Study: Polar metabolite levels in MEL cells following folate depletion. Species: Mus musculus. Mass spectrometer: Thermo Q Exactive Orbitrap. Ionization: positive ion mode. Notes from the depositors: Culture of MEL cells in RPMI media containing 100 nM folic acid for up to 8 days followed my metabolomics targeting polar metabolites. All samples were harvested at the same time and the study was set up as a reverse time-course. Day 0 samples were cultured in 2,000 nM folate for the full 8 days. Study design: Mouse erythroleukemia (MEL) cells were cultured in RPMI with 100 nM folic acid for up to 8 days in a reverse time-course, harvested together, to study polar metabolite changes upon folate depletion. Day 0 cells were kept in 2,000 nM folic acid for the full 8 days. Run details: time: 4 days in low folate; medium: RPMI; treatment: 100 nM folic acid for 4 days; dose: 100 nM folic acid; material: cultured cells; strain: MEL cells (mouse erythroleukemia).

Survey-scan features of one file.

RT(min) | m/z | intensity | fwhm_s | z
19.09 | 425.365 | 5.4e4 | 16 | -
19.11 | 729.792 | 6.4e5 | 20 | -
19.11 | 420.866 | 6.4e5 | 23 | -
19.11 | 550.837 | 6.1e5 | 23 | -
19.11 | 886.765 | 6.1e5 | 16 | -
19.11 | 113.107 | 6.0e5 | 340 | -
19.11 | 842.802 | 5.4e5 | 21 | -
19.11 | 320.904 | 4.7e5 | 24 | -
19.11 | 455.864 | 4.5e5 | 20 | -
19.11 | 645.810 | 4.4e5 | 24 | -
19.11 | 663.846 | 4.2e5 | 23 | -
19.11 | 866.758 | 3.8e5 | 16 | -
19.11 | 897.755 | 3.8e5 | 20 | -
19.11 | 677.813 | 3.5e5 | 21 | 1
19.11 | 697.321 | 3.4e5 | 18 | -
19.11 | 128.905 | 3.3e5 | 21 | -
19.11 | 762.764 | 2.8e5 | 17 | -
19.11 | 910.721 | 2.8e5 | 17 | -
19.11 | 854.293 | 2.5e5 | 9 | -
19.11 | 870.701 | 2.5e5 | 23 | -
19.11 | 72.081 | 2.0e5 | 351 | -
19.11 | 835.755 | 2.0e5 | 23 | -
19.11 | 464.856 | 1.7e5 | 20 | -
19.11 | 140.068 | 1.7e5 | 37 | -
19.11 | 340.903 | 1.6e5 | 26 | -
19.11 | 616.813 | 1.5e5 | 13 | -
19.11 | 827.741 | 1.5e5 | 9 | -
19.11 | 550.869 | 1.3e5 | 11 | -
19.11 | 423.880 | 1.3e5 | 14 | -
19.11 | 524.836 | 1.1e5 | 6 | -
19.11 | 319.894 | 1.0e5 | 6 | -
19.11 | 73.196 | 9.9e4 | 14 | -
19.11 | 70.753 | 9.5e4 | 24 | -
19.11 | 463.872 | 8.8e4 | 10 | -
19.11 | 456.365 | 8.6e4 | 6 | -
19.11 | 254.932 | 8.6e4 | 21 | -
19.11 | 531.330 | 8.1e4 | 9 | -
19.11 | 478.835 | 7.7e4 | 10 | -
19.11 | 396.848 | 6.8e4 | 4 | -
19.14 | 656.801 | 6.6e5 | 18 | -
19.14 | 603.819 | 5.6e5 | 20 | -
19.14 | 948.765 | 4.3e5 | 18 | -
19.14 | 740.784 | 4.0e5 | 18 | -
19.14 | 602.348 | 3.0e5 | 14 | -
19.14 | 298.922 | 2.9e5 | 17 | -
19.14 | 666.321 | 2.7e5 | 16 | -
19.14 | 528.887 | 2.7e5 | 24 | -
19.14 | 613.338 | 2.5e5 | 10 | -
19.14 | 837.727 | 2.4e5 | 6 | -
19.14 | 624.329 | 2.4e5 | 17 | -
19.14 | 340.864 | 2.1e5 | 15 | -
19.14 | 834.285 | 2.0e5 | 17 | -
19.14 | 677.310 | 1.7e5 | 7 | -
19.14 | 656.831 | 1.6e5 | 23 | -
19.14 | 84.964 | 1.6e5 | 20 | -
19.14 | 234.821 | 1.4e5 | 21 | -
19.14 | 418.871 | 1.3e5 | 14 | -
19.14 | 170.096 | 1.1e5 | 7 | -
19.14 | 70.315 | 1.1e5 | 20 | -
19.14 | 77.643 | 1.0e5 | 13 | -
19.14 | 316.188 | 1.0e5 | 16 | -
19.14 | 695.850 | 1.0e5 | 7 | -
19.14 | 77.642 | 9.4e4 | 9 | -
19.14 | 292.920 | 7.6e4 | 11 | -
19.14 | 268.917 | 7.4e4 | 9 | -
19.14 | 356.913 | 7.0e4 | 20 | -
19.16 | 758.819 | 6.8e5 | 23 | -
19.16 | 968.775 | 6.4e5 | 24 | -
19.16 | 442.900 | 5.4e5 | 21 | -
19.16 | 687.801 | 5.4e5 | 18 | -
19.16 | 398.884 | 4.0e5 | 24 | -
19.16 | 793.765 | 3.5e5 | 20 | -
19.16 | 625.787 | 3.3e5 | 11 | -
19.16 | 509.850 | 3.2e5 | 21 | -
19.16 | 926.784 | 3.0e5 | 16 | -
19.16 | 823.293 | 3.0e5 | 13 | -
19.16 | 739.813 | 2.6e5 | 24 | -
19.16 | 970.745 | 2.4e5 | 10 | -
19.16 | 759.320 | 2.1e5 | 14 | -
19.16 | 659.777 | 2.0e5 | 17 | -
19.16 | 529.357 | 1.7e5 | 4 | -
19.16 | 812.803 | 1.6e5 | 13 | -
19.16 | 941.719 | 1.4e5 | 10 | -
19.16 | 498.830 | 1.4e5 | 3 | -
19.16 | 357.908 | 1.2e5 | 17 | -
19.16 | 274.786 | 1.1e5 | 11 | -
19.16 | 414.269 | 1.0e5 | 4 | -
19.16 | 542.822 | 9.5e4 | 13 | -
19.17 | 436.356 | 1.1e5 | 11 | -
19.19 | 771.783 | 5.7e5 | 21 | -
19.19 | 605.791 | 5.4e5 | 23 | -
19.19 | 393.863 | 5.2e5 | 23 | -
19.19 | 778.828 | 4.8e5 | 24 | -
19.19 | 594.802 | 4.6e5 | 21 | -
19.19 | 950.737 | 3.6e5 | 21 | -
19.19 | 593.831 | 3.6e5 | 23 | -
19.19 | 705.837 | 3.6e5 | 24 | -
19.19 | 711.755 | 3.3e5 | 11 | -
19.19 | 728.321 | 3.3e5 | 13 | -
19.19 | 824.765 | 3.0e5 | 21 | -
19.19 | 488.869 | 2.9e5 | 4 | -
19.19 | 644.339 | 2.5e5 | 11 | -
19.19 | 655.330 | 2.4e5 | 20 | -
19.19 | 540.348 | 2.2e5 | 7 | -
19.19 | 865.285 | 2.2e5 | 11 | -
19.19 | 888.737 | 2.2e5 | 10 | -
19.19 | 801.312 | 2.0e5 | 16 | -
19.19 | 532.832 | 1.9e5 | 11 | -
19.19 | 877.746 | 1.9e5 | 14 | -
19.19 | 447.347 | 1.8e5 | 8 | -
19.19 | 792.293 | 1.8e5 | 9 | -
19.19 | 571.347 | 1.8e5 | 9 | -
19.19 | 979.764 | 1.8e5 | 13 | -
19.19 | 718.832 | 1.8e5 | 20 | -
19.19 | 638.796 | 1.4e5 | 11 | -
19.19 | 102.974 | 1.3e5 | 14 | -
19.19 | 79.647 | 1.1e5 | 10 | -
19.19 | 500.830 | 6.2e4 | 7 | -
19.21 | 561.828 | 6.5e5 | 20 | -
19.21 | 466.856 | 6.4e5 | 17 | 1
19.21 | 895.784 | 6.2e5 | 21 | -
19.21 | 875.775 | 5.8e5 | 21 | -
19.21 | 354.895 | 5.8e5 | 21 | -
19.21 | 621.855 | 5.0e5 | 16 | -
19.21 | 937.775 | 4.8e5 | 18 | -
19.21 | 517.865 | 4.7e5 | 20 | -
19.21 | 990.757 | 4.6e5 | 16 | -
19.21 | 954.684 | 4.2e5 | 20 | -
19.21 | 413.860 | 4.1e5 | 11 | -
19.21 | 709.782 | 4.1e5 | 16 | -
19.21 | 855.765 | 3.9e5 | 23 | -
19.21 | 848.719 | 3.8e5 | 18 | -
19.21 | 477.846 | 3.7e5 | 16 | -
19.21 | 959.756 | 3.6e5 | 20 | -
19.21 | 932.702 | 3.0e5 | 23 | -
19.21 | 572.819 | 2.9e5 | 13 | -
19.21 | 781.303 | 2.7e5 | 16 | -
19.21 | 317.916 | 2.6e5 | 23 | -
19.21 | 739.311 | 2.6e5 | 18 | -
19.21 | 854.295 | 2.6e5 | 9 | -
19.21 | 506.873 | 2.5e5 | 10 | -
19.21 | 717.330 | 2.5e5 | 14 | 2
19.21 | 475.873 | 2.3e5 | 21 | -
19.21 | 919.737 | 2.2e5 | 13 | -
19.21 | 783.777 | 1.9e5 | 20 | -
19.21 | 542.321 | 1.9e5 | 5 | -
19.21 | 593.330 | 1.9e5 | 9 | -
19.21 | 307.896 | 1.8e5 | 9 | -
19.21 | 803.285 | 1.8e5 | 6 | -
19.21 | 789.820 | 1.7e5 | 7 | -
19.21 | 510.850 | 1.6e5 | 10 | -
19.21 | 371.881 | 1.4e5 | 24 | -
19.21 | 480.821 | 1.4e5 | 10 | -
19.21 | 72.758 | 1.2e5 | 17 | -
19.21 | 70.754 | 1.2e5 | 21 | -
19.21 | 846.746 | 1.2e5 | 7 | -
19.21 | 75.200 | 1.2e5 | 17 | -
19.21 | 887.765 | 1.0e5 | 6 | -
19.21 | 352.899 | 9.5e4 | 4 | -
19.21 | 467.843 | 9.2e4 | 7 | -
19.21 | 401.898 | 8.1e4 | 11 | -
19.21 | 436.857 | 6.6e4 | 6 | -
19.21 | 413.873 | 4.1e5 | 14 | -
19.23 | 718.801 | 6.7e5 | 24 | -
19.23 | 583.810 | 5.7e5 | 18 | -
19.23 | 917.767 | 5.4e5 | 21 | -
19.23 | 499.827 | 5.1e5 | 20 | -
19.23 | 813.775 | 4.6e5 | 20 | -
19.23 | 667.793 | 4.2e5 | 23 | -
19.23 | 360.877 | 3.9e5 | 16 | -
19.23 | 812.303 | 3.3e5 | 20 | -
19.23 | 751.773 | 3.3e5 | 21 | -
19.23 | 686.329 | 2.9e5 | 20 | -
19.23 | 770.311 | 2.7e5 | 18 | 2
19.23 | 633.347 | 2.3e5 | 18 | -
19.23 | 413.266 | 2.3e5 | 17 | -
19.23 | 91.743 | 2.0e5 | 17 | -
19.23 | 759.820 | 1.6e5 | 9 | -
19.23 | 960.258 | 1.5e5 | 6 | -
19.23 | 316.920 | 1.4e5 | 24 | -
19.23 | 560.357 | 1.2e5 | 14 | -
19.23 | 862.810 | 1.2e5 | 11 | -
19.23 | 73.196 | 1.1e5 | 7 | -
19.23 | 422.884 | 1.1e5 | 11 | -
19.23 | 478.834 | 8.2e4 | 4 | -
19.23 | 485.898 | 6.9e4 | 4 | -
19.26 | 212.032 | 3.1e5 | 37 | -
19.26 | 637.795 | 2.9e5 | 21 | -
19.26 | 675.338 | 2.5e5 | 18 | -
19.26 | 579.864 | 2.5e5 | 24 | -
19.26 | 593.807 | 2.2e5 | 16 | -
19.26 | 699.795 | 2.2e5 | 21 | 1
19.26 | 719.302 | 2.0e5 | 6 | -
19.26 | 374.857 | 1.9e5 | 38 | -
19.26 | 274.890 | 1.7e5 | 17 | -
19.26 | 537.874 | 1.7e5 | 14 | -
19.26 | 253.931 | 1.4e5 | 27 | -
19.26 | 414.849 | 1.2e5 | 24 | -
19.26 | 182.165 | 1.0e5 | 14 | -
19.26 | 722.778 | 9.3e4 | 6 | -
19.26 | 275.031 | 9.0e4 | 18 | -
19.26 | 356.897 | 8.7e4 | 4 | -
19.26 | 332.869 | 7.6e4 | 4 | -
19.26 | 112.112 | 7.1e4 | 7 | -
19.26 | 251.944 | 7.0e4 | 7 | -
19.26 | 524.836 | 6.7e4 | 16 | -
19.26 | 400.903 | 6.6e4 | 7 | -
19.26 | 275.060 | 5.7e4 | 10 | -
19.28 | 128.914 | 4.0e5 | 9 | -
19.28 | 815.747 | 2.6e5 | 18 | -
19.28 | 358.880 | 2.3e5 | 4 | -
19.28 | 274.925 | 2.3e5 | 26 | -
19.28 | 666.821 | 1.7e5 | 9 | -
19.28 | 781.802 | 1.3e5 | 7 | -
19.28 | 318.919 | 1.2e5 | 6 | -
19.28 | 319.894 | 8.4e4 | 10 | -
19.28 | 622.356 | 7.6e4 | 6 | -
19.28 | 329.890 | 7.5e4 | 3 | -
19.28 | 316.905 | 6.9e4 | 4 | -
19.30 | 526.830 | 9.1e4 | 3 | -
19.30 | 340.854 | 8.8e4 | 4 | -
19.30 | 434.857 | 8.3e4 | 13 | -
19.30 | 235.036 | 7.3e4 | 7 | -
19.30 | 528.835 | 6.6e4 | 3 | -
19.30 | 440.828 | 6.3e4 | 7 | -
19.31 | 261.130 | 7.3e4 | 16 | -
19.33 | 549.868 | 2.8e5 | 4 | -
19.33 | 91.743 | 1.4e5 | 13 | -
19.33 | 518.366 | 8.0e4 | 3 | -
19.33 | 72.758 | 7.4e4 | 7 | -
19.33 | 360.890 | 7.3e4 | 10 | -
19.33 | 268.917 | 6.6e4 | 6 | -
19.33 | 268.893 | 2.4e5 | 14 | -
19.35 | 128.994 | 3.3e5 | 6 | -
19.35 | 613.338 | 2.3e5 | 10 | -
19.35 | 678.768 | 1.7e5 | 6 | -
19.35 | 274.790 | 6.4e4 | 6 | -
19.35 | 279.093 | 4.9e4 | 13 | -
19.38 | 484.895 | 5.0e5 | 43 | -
19.38 | 128.965 | 1.6e5 | 10 | -
19.38 | 127.969 | 7.4e4 | 9 | -
19.38 | 296.051 | 7.1e4 | 9 | -
19.38 | 334.865 | 5.7e4 | 6 | -
19.40 | 128.905 | 2.3e5 | 9 | -
19.40 | 308.885 | 1.9e5 | 20 | -
19.40 | 128.963 | 1.7e5 | 9 | -
19.40 | 256.059 | 9.6e4 | 6 | -
19.40 | 344.227 | 6.0e4 | 3 | -
19.40 | 582.272 | 5.7e4 | 20 | -
19.42 | 128.960 | 3.8e5 | 14 | -
19.42 | 378.879 | 2.7e5 | 40 | -
19.42 | 206.943 | 2.5e5 | 27 | -
19.42 | 162.929 | 2.2e5 | 30 | -
19.42 | 286.928 | 2.0e5 | 29 | -
19.42 | 272.915 | 7.5e4 | 10 | -
19.42 | 234.820 | 7.0e4 | 6 | -
19.42 | 261.121 | 5.7e4 | 7 | -
19.47 | 128.949 | 6.1e5 | 9 | -
19.47 | 129.003 | 1.3e5 | 12 | -
19.47 | 114.055 | 5.4e4 | 6 | -
19.47 | 136.021 | 5.3e4 | 23 | -
19.49 | 146.980 | 8.2e4 | 35 | -
19.49 | 608.776 | 5.9e4 | 10 | -
19.49 | 100.112 | 5.2e4 | 25 | -
19.52 | 140.971 | 6.3e5 | 50 | -
19.52 | 78.956 | 4.4e5 | 6 | -
19.52 | 180.964 | 3.1e5 | 19 | -
19.52 | 120.972 | 1.3e5 | 24 | -
19.52 | 136.950 | 1.0e5 | 17 | -
19.52 | 652.765 | 9.0e4 | 9 | -
19.52 | 218.949 | 6.1e4 | 13 | -
19.52 | 158.117 | 5.1e4 | 22 | -
19.54 | 462.820 | 3.6e5 | 10 | 1
19.54 | 418.856 | 3.0e5 | 10 | -
19.54 | 252.890 | 2.5e5 | 10 | -
19.54 | 268.902 | 2.1e5 | 10 | -
19.54 | 568.784 | 1.9e5 | 10 | -
19.54 | 502.812 | 1.7e5 | 9 | -
19.54 | 440.838 | 1.7e5 | 11 | -
19.54 | 502.838 | 1.6e5 | 8 | -
19.54 | 524.820 | 1.2e5 | 10 | -
19.54 | 586.820 | 1.1e5 | 12 | -
19.54 | 670.802 | 1.0e5 | 6 | -
19.54 | 714.766 | 9.0e4 | 6 | -
19.54 | 630.784 | 8.8e4 | 7 | -
19.54 | 608.801 | 8.8e4 | 12 | -
19.54 | 546.803 | 8.6e4 | 8 | -
19.54 | 564.839 | 8.1e4 | 12 | -
19.54 | 674.747 | 7.7e4 | 7 | -
19.54 | 692.783 | 7.7e4 | 10 | -
19.54 | 648.821 | 7.0e4 | 7 | -
19.54 | 736.746 | 5.2e4 | 7 | -
19.54 | 798.747 | 5.1e4 | 7 | -
19.55 | 480.856 | 1.5e5 | 10 | -
19.57 | 334.874 | 6.3e5 | 13 | 1
19.57 | 396.848 | 5.0e5 | 11 | 1
19.57 | 312.892 | 4.2e5 | 12 | -
19.57 | 224.912 | 1.7e5 | 13 | -
19.57 | 396.874 | 1.7e5 | 10 | -
19.57 | 542.857 | 1.6e5 | 12 | 1
19.57 | 144.921 | 7.9e4 | 6 | -
19.57 | 122.006 | 7.3e4 | 15 | -
19.57 | 374.892 | 7.1e4 | 9 | -
19.57 | 190.107 | 5.8e4 | 29 | -
19.59 | 144.933 | 9.0e4 | 10 | -
19.62 | 412.822 | 2.7e5 | 7 | -
19.62 | 186.918 | 2.3e5 | 12 | -
19.62 | 478.794 | 1.8e5 | 7 | 1
19.62 | 228.909 | 1.5e5 | 13 | -
19.62 | 412.848 | 1.1e5 | 9 | -
19.62 | 558.830 | 1.0e5 | 10 | -
19.62 | 290.910 | 8.5e4 | 10 | -
19.62 | 518.812 | 7.9e4 | 6 | -
19.62 | 500.869 | 7.6e4 | 9 | -
19.62 | 518.787 | 7.2e4 | 8 | -
19.62 | 646.758 | 5.8e4 | 6 | -
19.62 | 540.794 | 5.4e4 | 6 | -
19.62 | 242.910 | 5.0e4 | 9 | -
19.62 | 308.856 | 1.0e5 | 8 | -
19.64 | 372.829 | 3.7e5 | 7 | 1
19.64 | 434.830 | 1.3e5 | 8 | -
19.64 | 222.917 | 1.1e5 | 12 | -
19.64 | 496.830 | 8.7e4 | 7 | -
19.64 | 456.813 | 7.7e4 | 7 | -
19.64 | 218.896 | 7.6e4 | 10 | -
19.64 | 202.917 | 6.6e4 | 10 | -
19.64 | 534.761 | 5.7e4 | 6 | -
19.64 | 390.801 | 5.9e4 | 8 | -
19.66 | 350.848 | 3.5e5 | 9 | 1
19.66 | 388.803 | 2.7e5 | 8 | -
19.66 | 428.796 | 2.0e5 | 6 | -
19.66 | 494.768 | 1.4e5 | 7 | -
19.66 | 472.787 | 9.1e4 | 7 | -
19.66 | 284.876 | 8.6e4 | 9 | -
19.66 | 512.804 | 8.6e4 | 8 | -
19.66 | 160.893 | 8.1e4 | 7 | -
19.66 | 196.938 | 6.6e4 | 13 | -
19.66 | 534.786 | 6.5e4 | 7 | -
19.66 | 596.787 | 5.9e4 | 6 | -
19.66 | 182.925 | 4.9e4 | 10 | -
19.66 | 258.884 | 4.8e4 | 9 | -
19.66 | 344.855 | 4.8e4 | 9 | -
19.67 | 328.866 | 2.8e5 | 9 | -
19.67 | 450.804 | 9.7e4 | 9 | -
19.69 | 96.928 | 4.5e5 | 6 | -
19.69 | 156.945 | 1.7e5 | 15 | -
19.69 | 510.742 | 1.4e5 | 7 | -
19.69 | 428.822 | 1.3e5 | 8 | -
19.69 | 574.805 | 1.1e5 | 9 | -
19.69 | 178.903 | 1.0e5 | 15 | -
19.69 | 306.883 | 8.8e4 | 12 | -
19.69 | 488.761 | 8.4e4 | 8 | -
19.69 | 612.760 | 7.3e4 | 7 | -
19.69 | 304.862 | 5.9e4 | 9 | -
19.69 | 122.945 | 4.8e4 | 16 | -
19.69 | 366.821 | 3.4e5 | 9 | -
19.69 | 444.771 | 1.4e5 | 7 | -
19.71 | 244.883 | 1.5e5 | 12 | -
19.71 | 526.716 | 9.5e4 | 9 | -
19.71 | 234.870 | 6.9e4 | 9 | -
19.71 | 368.819 | 6.6e4 | 9 | -
19.71 | 277.199 | 5.2e4 | 24 | -
19.72 | 466.778 | 1.2e5 | 9 | -
19.72 | 528.778 | 1.0e5 | 9 | -
19.72 | 460.745 | 9.4e4 | 10 | -
19.74 | 284.837 | 5.0e5 | 13 | -
19.74 | 344.839 | 4.2e5 | 12 | 1
19.74 | 444.796 | 2.7e5 | 15 | -
19.74 | 404.777 | 2.3e5 | 10 | -
19.74 | 80.954 | 1.6e5 | 22 | -
19.74 | 590.779 | 1.4e5 | 10 | -
19.74 | 628.734 | 1.1e5 | 10 | -
19.74 | 542.690 | 9.0e4 | 10 | -
19.74 | 504.735 | 8.3e4 | 10 | -
19.74 | 218.891 | 8.0e4 | 16 | -
19.74 | 506.796 | 7.3e4 | 12 | -
19.74 | 406.775 | 7.1e4 | 7 | -
19.74 | 566.733 | 6.8e4 | 9 | -
19.74 | 406.840 | 5.7e4 | 13 | -
19.76 | 382.795 | 4.8e5 | 15 | -
19.76 | 340.804 | 1.6e5 | 15 | -
19.76 | 384.793 | 1.5e5 | 16 | -
19.76 | 238.891 | 1.5e5 | 19 | -
19.76 | 728.690 | 6.4e4 | 9 | -
19.76 | 316.815 | 5.9e4 | 17 | -
19.76 | 220.864 | 5.6e4 | 17 | -
19.76 | 666.690 | 4.9e4 | 7 | -
19.77 | 422.749 | 1.0e5 | 12 | -
19.77 | 476.718 | 9.5e4 | 13 | -
19.79 | 176.865 | 2.1e5 | 17 | -
19.79 | 164.897 | 1.1e5 | 22 | -
19.79 | 608.750 | 7.7e4 | 16 | -
19.79 | 546.750 | 5.7e4 | 15 | -
19.81 | 338.806 | 5.5e5 | 16 | 1
19.81 | 606.753 | 2.4e5 | 15 | -
19.81 | 420.751 | 2.4e5 | 19 | -
19.81 | 161.905 | 2.3e5 | 22 | -
19.81 | 422.814 | 1.8e5 | 19 | -
19.81 | 544.753 | 1.7e5 | 14 | -
19.81 | 160.894 | 1.4e5 | 16 | -
